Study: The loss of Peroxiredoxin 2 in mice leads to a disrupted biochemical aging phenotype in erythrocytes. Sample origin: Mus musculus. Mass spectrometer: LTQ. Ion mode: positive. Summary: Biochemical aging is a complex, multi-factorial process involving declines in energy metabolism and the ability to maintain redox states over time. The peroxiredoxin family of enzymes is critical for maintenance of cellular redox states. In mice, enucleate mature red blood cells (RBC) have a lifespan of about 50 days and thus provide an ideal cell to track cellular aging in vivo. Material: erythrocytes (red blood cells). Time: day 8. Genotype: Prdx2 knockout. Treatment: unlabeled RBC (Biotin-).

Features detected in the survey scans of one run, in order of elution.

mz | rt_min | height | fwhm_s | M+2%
651.0 | 2.75 | 1.2e4 | 2 | -
500.8 | 2.75 | 9.9e3 | 2 | -
418.2 | 2.75 | 9.0e3 | 4 | -
511.7 | 2.75 | 8.4e3 | 1 | -
482.9 | 2.75 | 8.4e3 | 3 | -
379.8 | 2.75 | 7.9e3 | 3 | -
261.8 | 2.76 | 1.8e4 | 3 | -
259.0 | 2.76 | 9.5e3 | 7 | -
226.1 | 2.77 | 1.2e4 | 13 | -
487.0 | 2.77 | 9.0e3 | 1 | -
309.1 | 2.77 | 8.9e3 | 6 | -
328.1 | 2.78 | 2.2e4 | 2 | -
192.0 | 2.78 | 1.8e4 | 11 | -
193.1 | 2.78 | 1.4e4 | 11 | -
139.1 | 2.78 | 1.9e4 | 109 | -
154.1 | 2.78 | 1.1e4 | 43 | -
255.2 | 2.78 | 1.1e4 | 10 | -
142.2 | 2.78 | 9.8e3 | 12 | -
343.9 | 2.79 | 9.5e3 | 4 | -
188.1 | 2.80 | 4.0e4 | 11 | -
329.2 | 2.80 | 2.2e4 | 11 | -
411.5 | 2.80 | 1.2e4 | 3 | -
170.1 | 2.80 | 2.5e4 | 12 | -
252.1 | 2.80 | 2.2e4 | 2 | -
270.1 | 2.80 | 2.1e4 | 2 | -
233.3 | 2.80 | 2.1e4 | 18 | -
458.9 | 2.80 | 1.7e4 | 2 | -
257.1 | 2.80 | 1.6e4 | 5 | -
411.9 | 2.80 | 1.2e4 | 9 | -
236.1 | 2.80 | 1.1e4 | 11 | -
560.2 | 2.81 | 7.8e3 | 2 | -
340.2 | 2.82 | 2.0e4 | 2 | -
318.1 | 2.82 | 1.1e4 | 3 | -
341.2 | 2.82 | 8.9e3 | 3 | -
500.0 | 2.83 | 1.5e4 | 3 | -
339.1 | 2.83 | 1.1e4 | 2 | -
299.1 | 2.83 | 9.9e3 | 11 | -
293.2 | 2.83 | 7.8e3 | 4 | -
121.1 | 2.85 | 3.8e4 | 11 | -
458.9 | 2.85 | 1.2e4 | 2 | -
401.4 | 2.85 | 1.2e4 | 4 | -
178.1 | 2.86 | 3.0e4 | 48 | -
407.4 | 2.86 | 1.2e4 | 2 | -
394.4 | 2.86 | 2.7e4 | 6 | -
289.0 | 2.86 | 7.3e3 | 4 | -
167.0 | 2.87 | 4.5e4 | 47 | -
416.2 | 2.87 | 1.9e4 | 2 | -
162.1 | 2.88 | 2.1e4 | 12 | -
194.1 | 2.89 | 3.3e4 | 11 | -
144.1 | 2.89 | 1.4e4 | 37 | -
211.0 | 2.89 | 3.4e4 | 3 | -
312.1 | 2.89 | 8.7e3 | 3 | -
221.0 | 2.89 | 7.7e3 | 11 | -
380.6 | 2.90 | 9.0e3 | 4 | -
316.1 | 2.90 | 8.2e3 | 9 | -
101.2 | 2.91 | 1.2e4 | 10 | -
177.0 | 2.92 | 2.2e4 | 11 | -
381.9 | 2.92 | 9.2e3 | 3 | -
347.1 | 2.93 | 1.9e4 | 3 | -
207.1 | 2.93 | 1.7e4 | 11 | -
348.1 | 2.93 | 1.4e4 | 3 | -
415.3 | 2.93 | 1.0e4 | 3 | -
364.2 | 2.93 | 9.7e3 | 2 | -
365.9 | 2.93 | 8.9e3 | 3 | -
278.3 | 2.94 | 1.5e4 | 10 | -
242.1 | 2.94 | 1.1e4 | 24 | -
385.1 | 2.94 | 8.4e3 | 5 | -
418.2 | 2.94 | 8.1e3 | 4 | -
374.7 | 2.94 | 1.3e4 | 3 | -
276.8 | 2.94 | 8.2e3 | 2 | -
327.5 | 2.94 | 7.6e3 | 4 | -
389.9 | 2.94 | 7.3e3 | 2 | -
487.9 | 2.95 | 6.8e4 | 2 | -
304.0 | 2.95 | 2.8e4 | 3 | -
637.6 | 2.95 | 2.2e4 | 2 | -
587.8 | 2.95 | 1.9e4 | 2 | -
387.7 | 2.95 | 1.5e4 | 4 | -
351.9 | 2.95 | 1.3e4 | 2 | -
429.9 | 2.95 | 1.3e4 | 2 | -
379.6 | 2.95 | 1.2e4 | 2 | -
372.1 | 2.95 | 1.1e4 | 2 | -
317.1 | 2.95 | 9.4e3 | 8 | -
600.5 | 2.95 | 7.6e3 | 3 | -
787.6 | 2.95 | 7.6e3 | 2 | -
268.1 | 2.96 | 3.6e4 | 2 | -
266.0 | 2.96 | 2.8e4 | 3 | -
588.7 | 2.96 | 1.8e4 | 2 | 27
306.0 | 2.96 | 1.8e4 | 3 | -
375.0 | 2.96 | 1.7e4 | 3 | -
376.8 | 2.96 | 1.6e4 | 3 | -
385.5 | 2.96 | 1.3e4 | 3 | -
275.0 | 2.96 | 1.2e4 | 3 | -
388.9 | 2.96 | 1.0e4 | 3 | -
265.2 | 2.96 | 1.0e4 | 8 | -
426.9 | 2.96 | 9.6e3 | 4 | -
360.3 | 2.96 | 8.4e3 | 3 | -
528.1 | 2.96 | 7.8e3 | 3 | -
399.3 | 2.96 | 7.5e3 | 3 | -
127.2 | 2.96 | 2.0e4 | 25 | -
637.1 | 2.96 | 1.1e4 | 3 | -
